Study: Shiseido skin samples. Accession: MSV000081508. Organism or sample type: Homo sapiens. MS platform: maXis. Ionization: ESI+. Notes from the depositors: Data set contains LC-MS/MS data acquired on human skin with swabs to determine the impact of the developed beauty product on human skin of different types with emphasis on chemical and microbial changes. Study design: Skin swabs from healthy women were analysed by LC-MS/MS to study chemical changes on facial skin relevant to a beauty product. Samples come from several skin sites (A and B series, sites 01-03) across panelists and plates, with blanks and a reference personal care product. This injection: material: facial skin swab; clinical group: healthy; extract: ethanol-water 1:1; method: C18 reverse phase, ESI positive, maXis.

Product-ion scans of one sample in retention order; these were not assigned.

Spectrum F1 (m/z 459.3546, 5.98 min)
strong (>30%): 380.0204 381.1964 439.1906 441.1811 457.2117 457.2418 457.2806
medium (5-30%): 83.0617 233.0843 307.1532 317.1762 317.1993 343.2064 381.3795 408.1917 418.7846 438.1913 459.3487

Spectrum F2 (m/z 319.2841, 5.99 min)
strong (>30%): 85.1041 89.0583 90.0624 133.0865 151.1002
medium (5-30%): 134.0895 152.0984 159.1140 209.0977 211.0598 213.2198 245.0732 253.2390 257.2458 267.0771 275.2682 289.6899 306.2422

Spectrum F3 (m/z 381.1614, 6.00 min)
strong (>30%): 381.1610
medium (5-30%): 85.0623 217.0558 223.1418 225.1584 226.1569 227.0691 261.1713 297.1875 301.1663 301.2054 302.2089 319.2158 326.8895 329.1987 337.2307 344.8864 379.3029

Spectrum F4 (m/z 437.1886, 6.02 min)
strong (>30%): 375.2418 437.1873
medium (5-30%): 225.1517 241.1496 243.1615 259.1577 261.1724 287.1878 305.2003 331.2150 332.2197 341.2651 349.2242 357.2320 376.2431 421.2223
weak (<5%): 342.2694 355.2162

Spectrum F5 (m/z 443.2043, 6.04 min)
strong (>30%): 363.3102 443.2047
medium (5-30%): 195.1224 364.3151
weak (<5%): 133.0864 177.1262 213.2222 257.2495 361.2505 362.2615 363.2515 365.3264 441.2916

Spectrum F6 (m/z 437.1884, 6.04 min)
strong (>30%): 437.1883
medium (5-30%): 223.1380 225.1521 241.1470 243.1655 259.1530 261.1753 269.1787 287.1885 331.2136 341.2654 349.2279 357.2292 375.2420 376.2471 421.2218
weak (<5%): 244.1669 279.1873

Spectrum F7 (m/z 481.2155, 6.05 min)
strong (>30%): 481.2138
medium (5-30%): 225.1494 243.1600 259.1573 261.1711 331.2147 375.2426 401.2573 419.2675
weak (<5%): 233.0722 287.1896 305.1988 313.2066 349.2271 357.2299 394.2697 399.2474 421.2173

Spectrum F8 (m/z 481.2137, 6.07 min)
strong (>30%): 481.2142
medium (5-30%): 225.1517 243.1654 261.1732 287.1883 331.2149 375.2415 401.2564 419.2686
weak (<5%): 223.1358 251.0780 269.1792 279.1804 349.2204 357.2330 385.2892 402.2627 420.2725

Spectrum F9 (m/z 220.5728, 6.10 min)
strong (>30%): 105.0328 197.0117 215.0231
medium (5-30%): 95.1200 106.0296 108.9647 160.9955 161.0941 163.0752 179.0004 199.0202 209.0625 218.0669
weak (<5%): 96.9944

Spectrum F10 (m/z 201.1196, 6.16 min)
strong (>30%): 85.1037 113.9841 131.9916 168.0152 180.9249
medium (5-30%): 186.0522

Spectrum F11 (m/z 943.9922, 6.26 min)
strong (>30%): 943.9871
medium (5-30%): 135.1209 143.1057 289.2314 437.2072 447.2395 483.7883 515.2027 525.2349 569.0721 569.2701 570.2639 575.2851 577.2925 604.3056 715.1824 765.2025 941.5388

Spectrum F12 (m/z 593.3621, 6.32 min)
strong (>30%): 495.3883 517.3729
medium (5-30%): 133.0827 257.2487 327.1984 496.3943 512.4197 513.4152
weak (<5%): 124.0833 177.1112 195.0632 213.2213 495.8060 496.3500 497.3921 514.4169 517.2767 518.3727

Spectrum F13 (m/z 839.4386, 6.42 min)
strong (>30%): 839.4410
medium (5-30%): 719.4942 738.5043 739.5093
weak (<5%): 184.0742 213.1051 301.2741 356.9325 426.2618 600.2198 716.9429 720.4983 721.5048 725.1312 737.5012 759.5508 809.2988 837.5430

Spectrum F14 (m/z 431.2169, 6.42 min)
strong (>30%): 429.3201 431.2140
medium (5-30%): 107.0710 113.1321 121.1045 132.1062 226.9578 299.2786 338.8225 358.1949 380.2447 380.7456 390.8513 398.2864 428.7062 429.1991 429.3731 429.7044

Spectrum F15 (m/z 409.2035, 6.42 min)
strong (>30%): 173.0031 253.0859 288.9944 290.8875 297.1816 300.2710 302.6700 315.8536 339.2510 345.1385 350.8594 358.7354 359.2492 375.1684 381.1754 381.3372 389.1712 392.6732

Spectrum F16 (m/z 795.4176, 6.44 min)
strong (>30%): 795.4160
medium (5-30%): 177.0888 205.1664 263.0592 322.1736 391.2170 479.1656 482.3337 486.5141 490.7820 511.2301 675.4647 676.3815 676.4656 695.5063 715.5096 792.4658 793.4216

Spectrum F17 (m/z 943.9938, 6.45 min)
strong (>30%): 943.9910
medium (5-30%): 177.1111 183.1168 185.0789 308.8879 315.1697 321.1313 325.2458 326.1165 409.1652 429.2216 451.2086 474.2997 475.2219 477.0198 556.1467 652.2969 828.1125

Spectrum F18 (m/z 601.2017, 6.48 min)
strong (>30%): 601.2031
medium (5-30%): 177.1095 233.0772 381.0919 395.1826
weak (<5%): 82.0717 101.0704 107.0842 109.0686 133.0812 357.6638 363.1943 382.0939 422.2685 464.2805 563.0641 597.8963 599.4235

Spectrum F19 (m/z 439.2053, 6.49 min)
strong (>30%): 359.2449 439.2045
medium (5-30%): 140.1054 223.1369 225.1549 226.1106 243.1614 243.1947 299.1163 331.1342 367.2916 377.2664 378.2502 418.6866 420.3350 421.1898 422.1980 433.1947

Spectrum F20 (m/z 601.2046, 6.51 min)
strong (>30%): 601.2043
medium (5-30%): 233.0777 381.0977 382.1026 479.1648 599.3502
weak (<5%): 89.0564 221.1360 234.0779 299.1950 319.2180 325.2918 331.1559 381.3039 415.2535 431.2087 477.2155 500.2497

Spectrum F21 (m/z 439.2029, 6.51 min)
strong (>30%): 141.0916 145.0169 242.1150 261.1326 261.1742 279.1838 301.2064 341.2464 359.2463 378.2623 384.3353 385.2525 406.2551 409.2011 415.4452 421.2052 421.3513 436.2556

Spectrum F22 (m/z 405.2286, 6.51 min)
strong (>30%): 325.2699
medium (5-30%): 189.0446 213.1075 259.0346 260.0817 285.1569 289.1320 300.9599 325.3253 326.2766 327.2779 352.8711 367.0092 385.2706 386.2144 395.1720 398.2203 403.2120

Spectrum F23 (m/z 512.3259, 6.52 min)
strong (>30%): 133.0876 327.2047 335.2189 409.6767 432.2499 498.4933 509.3085 510.3331 512.3193
medium (5-30%): 155.0718 169.1982 261.1379 272.1941 315.3783 328.2041 384.1984 402.2579 493.0315

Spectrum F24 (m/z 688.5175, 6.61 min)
strong (>30%): 688.5206
medium (5-30%): 177.1137 196.1275 219.0979 247.0887 351.2454 417.2123 438.3185 442.2812 479.4029 487.3174 535.4531 652.0441 672.5049 685.4091 686.3404 686.3918 686.6210

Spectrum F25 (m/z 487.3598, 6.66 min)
strong (>30%): 487.3607
weak (<5%): 139.1126 166.0871 186.1295 261.1521 275.1927 279.1732 291.2320 299.1969 301.1793 307.1769 310.9093 345.2005 371.2014 387.2491 389.2501 389.8433 479.3257

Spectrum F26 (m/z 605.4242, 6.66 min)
strong (>30%): 605.4274
medium (5-30%): 105.0392 113.0901 165.0930 316.8525 377.2827 393.2678 399.1373 400.8665 401.1266 408.0769 422.2879 520.7623 525.0300 591.2241 602.6854 603.2966 603.4109

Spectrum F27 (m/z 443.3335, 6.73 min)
strong (>30%): 443.3351
medium (5-30%): 179.0667 259.0344 315.0934 333.1065 389.1680
weak (<5%): 130.0402 202.9686 227.2448 287.1901 317.2328 343.1638 347.3133 371.1762 384.1935 392.2254 403.2640 440.2062

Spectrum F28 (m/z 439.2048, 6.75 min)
strong (>30%): 421.1924 439.2032
medium (5-30%): 141.0642 253.1869 269.1796 287.1855 289.2054 307.2144 315.2474 341.2362 359.2416 360.2389 360.2680 377.2607 421.3242 422.1931 423.2332 437.3216

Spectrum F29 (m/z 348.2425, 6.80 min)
strong (>30%): 93.0679 99.0403 111.0815 113.0934 113.9865 121.0983 219.1846 220.2138 237.2194 238.2141 251.0747 255.2254 293.1814 311.1786 311.2624 312.2005 315.1896 329.2763

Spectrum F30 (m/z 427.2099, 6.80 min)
strong (>30%): 427.2102
medium (5-30%): 324.3288 425.2192
weak (<5%): 217.0372 217.1925 239.2361 269.1943 283.2454 299.2556 310.0982 311.2965 319.1825 325.3335 326.2372 329.2309 333.1892 353.1306 413.7174

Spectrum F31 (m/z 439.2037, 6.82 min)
strong (>30%): 359.2440 421.1946 439.2011
medium (5-30%): 269.1803 271.1953 287.1878 289.2050 315.2206 341.2324 357.2318 360.2585 377.2613 421.3558 422.1885 423.2176
weak (<5%): 295.2601 339.2212 375.2083

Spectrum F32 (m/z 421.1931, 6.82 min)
strong (>30%): 253.1859 271.1912 325.2680 326.2796 341.2456 359.2506 406.2266 421.1905
medium (5-30%): 113.0660 147.1192 245.0209 269.1786 287.1911 289.1954 307.1471 315.2283 377.2509 419.2607

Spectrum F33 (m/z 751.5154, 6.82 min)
strong (>30%): 751.5164
medium (5-30%): 133.0761 267.1729 419.3139 748.4655 749.4423
weak (<5%): 129.0687 155.1064 178.1115 206.1126 248.1088 257.1835 421.1961 439.1930 519.7857 534.3591 745.4895 749.3780

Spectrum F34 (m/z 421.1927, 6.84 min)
strong (>30%): 139.1081 219.2078 287.1913 315.2293 325.2674 326.2725 341.2388 359.2489 405.2263 421.1979
medium (5-30%): 249.1466 273.1006 303.1587 309.2234 334.2427 387.2229 395.2215 406.2608

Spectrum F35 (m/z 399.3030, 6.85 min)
strong (>30%): 107.0663 187.0295 207.0308 235.1859 296.2926 320.3155 383.2627 397.1943 397.2904
medium (5-30%): 113.0237 200.1443 223.1387 263.0832 277.1183 300.8969 358.1317 368.2268 381.3424

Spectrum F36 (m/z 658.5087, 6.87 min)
strong (>30%): 339.2520 340.2559
medium (5-30%): 130.9985 175.1140 227.2050 268.1068 289.2060 337.2802 341.2540 361.2251 421.2004 439.2145 449.3244 484.3081 655.3870 655.4377 656.4440 658.5120

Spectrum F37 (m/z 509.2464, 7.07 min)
strong (>30%): 509.2451
medium (5-30%): 253.1826 271.1948 287.1882 289.2071 403.2678 427.3428 429.2865 447.3037
weak (<5%): 170.9832 269.1790 270.1849 297.2085 315.2209 359.2491 360.2496 385.2714 507.4923

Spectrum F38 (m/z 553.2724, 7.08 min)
strong (>30%): 553.2710
medium (5-30%): 271.1932 289.2016 403.2704 447.3010 473.3145 474.3131
weak (<5%): 233.0695 251.0767 253.1925 269.1808 287.1920 315.2252 316.2218 341.2352 359.2468 413.3267 429.2849

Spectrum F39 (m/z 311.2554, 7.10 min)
strong (>30%): 311.2563
medium (5-30%): 109.1036 111.0817 143.1451 149.0118 182.8939 241.2019 287.1646
weak (<5%): 183.1563 222.0924 293.1692

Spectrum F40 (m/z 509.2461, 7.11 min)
strong (>30%): 427.3354 509.2397
medium (5-30%): 253.1803 265.1645 287.1862 289.2038 313.8715 315.2172 325.2087 334.2313 335.2199 359.2531 395.2637 430.3007 447.3107 448.3016 491.1885 507.5019

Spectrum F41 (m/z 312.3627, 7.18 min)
strong (>30%): 312.3614
weak (<5%): 93.0678 135.1166 170.9546 176.0692 223.2052 253.1393 293.1854

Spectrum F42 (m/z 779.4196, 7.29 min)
strong (>30%): 779.4197
medium (5-30%): 659.4689
weak (<5%): 89.0606 153.0863 221.1340 428.8414 471.3025 528.5434 615.4479 626.9202 660.4714 677.4766 678.4770 679.4910 680.4916 689.1962 699.5240 777.5117

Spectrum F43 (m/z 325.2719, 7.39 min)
strong (>30%): 325.2707
medium (5-30%): 165.1678 260.8946 267.2348 280.2353 289.2482 306.8640 307.0759
weak (<5%): 283.3231

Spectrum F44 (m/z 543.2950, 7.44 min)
strong (>30%): 423.3476 543.2973
medium (5-30%): 137.1380 223.1006 315.2030 333.3783 362.9980 383.2569 424.3468
weak (<5%): 102.0658 123.0390 131.0013 279.1301 287.2003 367.3325 432.2552 495.3465 541.4581

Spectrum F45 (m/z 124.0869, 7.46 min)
strong (>30%): 124.0869
medium (5-30%): 124.0393

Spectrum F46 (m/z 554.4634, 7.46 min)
strong (>30%): 89.0611 98.0295 155.1040 177.1121 203.1487 231.0884 235.1522 255.2350 325.2690 329.0364 405.2521 425.9677 467.7411 511.2206 528.9988 537.4377 551.3485 554.4677

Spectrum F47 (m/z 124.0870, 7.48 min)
strong (>30%): 124.0852
medium (5-30%): 105.0018

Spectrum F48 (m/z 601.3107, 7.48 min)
strong (>30%): 100.0833 599.4117
medium (5-30%): 81.0341 133.0819 141.0206 153.0935 175.1279 201.1584 227.1244 235.1728 289.1455 318.8734 337.2142 370.2405 384.2465 468.7385 550.8611 598.4446

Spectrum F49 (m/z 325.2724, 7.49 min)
strong (>30%): 323.2536 325.2685
medium (5-30%): 82.0341 123.0428 185.0098 187.1412 200.1320 265.1941 282.2979 309.2251 322.2484

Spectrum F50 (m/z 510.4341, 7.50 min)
strong (>30%): 301.2747 428.3519 493.4055 498.4988 510.4377
medium (5-30%): 114.9685 133.1056 177.1154 213.2189 302.2741 324.8282 331.7665 381.2821 436.3526 442.4952 455.2466 478.1288 481.1190

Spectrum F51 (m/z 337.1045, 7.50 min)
strong (>30%): 337.1049
medium (5-30%): 209.0795 294.2155 317.2810 321.1899 335.1554 335.1924 335.2592
weak (<5%): 316.9150

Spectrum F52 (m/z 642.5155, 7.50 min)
strong (>30%): 89.0603 140.0794 199.0920 283.2781 362.8643 384.8271 392.3431 559.4095 593.4450 597.4116 639.0642 642.5101
medium (5-30%): 235.1604 322.8644 387.2468 442.3450 466.8614 640.7490

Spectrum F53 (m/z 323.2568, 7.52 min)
strong (>30%): 323.2567
medium (5-30%): 155.0391 178.1095 196.0016 232.8708 235.0788 245.1094 279.2355 303.3084 305.9356 306.8834 307.1945 315.2057 320.2900 321.2046 321.2483 321.2837
weak (<5%): 263.1213

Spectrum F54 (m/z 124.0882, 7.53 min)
strong (>30%): 124.0860
medium (5-30%): 123.0920 124.0282

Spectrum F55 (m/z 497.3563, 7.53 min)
strong (>30%): 497.3613
medium (5-30%): 85.0996 87.0918 89.0599 133.0920 140.1152 165.0937 175.1593 177.1104 191.1772 247.2582 359.2151 377.2310 379.8586 401.2206 412.3087 418.2316 474.8437

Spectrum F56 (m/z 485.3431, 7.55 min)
strong (>30%): 483.3635 485.3401
medium (5-30%): 153.0908 177.1070 181.0535 192.1292 231.1277 243.1740 257.1288 275.0595 277.1931 337.1570 347.2555 405.3607 407.3745 468.3201 482.3688 483.4929

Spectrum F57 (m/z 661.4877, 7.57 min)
strong (>30%): 661.4855
weak (<5%): 95.1141 133.0846 134.0899 143.1035 167.0072 227.1651 232.1594 234.1220 243.1521 295.1902 324.8428 367.2747 369.2664 405.2485 415.7841 657.3723 659.4544

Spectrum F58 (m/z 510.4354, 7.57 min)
strong (>30%): 177.1109 493.4055 507.9970 510.4318
medium (5-30%): 113.1297 133.0894 161.1170 163.1100 175.9837 227.2397 250.0162 303.2968 342.9189 428.3468 459.1991 466.7524 494.4091 508.2801

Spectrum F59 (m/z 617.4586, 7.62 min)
strong (>30%): 617.4590
weak (<5%): 89.0620 133.0838 137.1058 157.0837 175.0920 204.1394 221.1422 225.2575 253.1377 254.1418 303.1642 363.2343 412.2092 421.2487 505.8075 615.4176 615.4600

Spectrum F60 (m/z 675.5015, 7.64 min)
strong (>30%): 675.5021
weak (<5%): 208.1430 269.0496 282.0901 313.2159 329.0053 329.1816 347.1988 349.2723 356.2489 367.2744 407.2990 445.1125 497.1851 606.3931 640.3840 672.4510 673.4398

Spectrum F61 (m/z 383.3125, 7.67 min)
strong (>30%): 383.3102
medium (5-30%): 381.2763
weak (<5%): 119.0824 142.0791 194.1122 260.8953 281.2113 282.1067 285.1026 337.7989 360.2741 366.3334 380.2876

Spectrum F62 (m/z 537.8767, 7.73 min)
strong (>30%): 133.0884
medium (5-30%): 125.1348 169.1954 177.1183 189.0453 244.8446 311.3069 313.1322 313.3182 333.1924 377.2121 389.2720 417.2395 418.2498 421.2365 442.3254 450.2719 529.3686

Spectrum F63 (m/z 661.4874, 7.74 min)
strong (>30%): 661.4842
medium (5-30%): 541.4079
weak (<5%): 101.0921 177.1141 204.0172 239.0535 269.2431 291.1967 314.2867 345.1036 355.2104 384.2702 463.2684 477.3195 540.3561 542.4150 641.5179 659.4707

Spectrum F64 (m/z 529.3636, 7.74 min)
strong (>30%): 133.0866 188.1565 529.3600
medium (5-30%): 117.0915 235.2075 251.0527 283.2630 284.1731 301.2010 305.0603 313.3096 328.1524 329.2038 348.1765 482.3005 487.3459 526.8487 527.4074

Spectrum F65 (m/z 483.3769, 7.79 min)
strong (>30%): 481.3658 483.3818
medium (5-30%): 97.0978 111.0856 177.1131 179.0681 190.0121 207.1039 227.1327 249.1463 255.2085 288.2295 327.2996 411.3121 425.3396 481.4200
weak (<5%): 354.2072 480.3567

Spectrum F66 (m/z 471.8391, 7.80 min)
strong (>30%): 111.1142 117.0908 139.1506 166.0892 173.0753 173.1213 189.1072 197.0726 255.2319 311.2592 351.2000 351.6997 352.2099 357.3408 399.3386 401.2809 443.2686 463.8209

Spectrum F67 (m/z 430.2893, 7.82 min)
strong (>30%): 430.2898
medium (5-30%): 177.1098 187.0264 191.0045 238.0997 285.1882 346.7832 377.2124 419.2993 427.3438 427.7836 428.2781
weak (<5%): 227.1612 315.2289 382.2661 393.2084 411.8441 413.3362

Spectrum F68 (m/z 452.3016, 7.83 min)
strong (>30%): 450.3380 452.2959
medium (5-30%): 203.1714 255.2751 267.1767 283.1964 301.2748 325.1674 330.2042 334.1933 337.2721 345.2260 365.2104 369.2920 375.3418 391.2131 435.3485 450.7904

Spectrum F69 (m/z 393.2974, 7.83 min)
strong (>30%): 393.2964
medium (5-30%): 134.0917 261.8683 307.1561 316.2370 341.0919
weak (<5%): 377.6913

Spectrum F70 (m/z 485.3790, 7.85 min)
strong (>30%): 485.3822
medium (5-30%): 483.3815
weak (<5%): 123.1178 198.1143 223.1736 230.0345 300.8883 303.1940 325.1184 349.8929 360.8438 409.3057 451.2794 452.2191 465.3582 466.3655 482.3726 483.2505

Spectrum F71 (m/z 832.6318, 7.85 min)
strong (>30%): 251.0374 436.9155 655.9118 777.5300 829.5479 832.6288
medium (5-30%): 175.0928 196.0033 383.7838 389.1649 393.7817 420.2462 429.2216 434.1712 457.0467 485.2960 551.3708 813.5784

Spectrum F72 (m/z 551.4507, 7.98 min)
strong (>30%): 387.2487 537.0035 549.3834 551.4531
medium (5-30%): 89.0619 95.0974 120.0837 147.1302 216.0667 218.0498 231.0647 247.2380 337.9998 338.0550 413.2892 481.9962 529.4922 549.5002

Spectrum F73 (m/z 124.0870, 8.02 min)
strong (>30%): 124.0875
medium (5-30%): 107.0773

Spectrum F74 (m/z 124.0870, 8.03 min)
strong (>30%): 124.0884
medium (5-30%): 123.0904 124.0385
weak (<5%): 124.3168
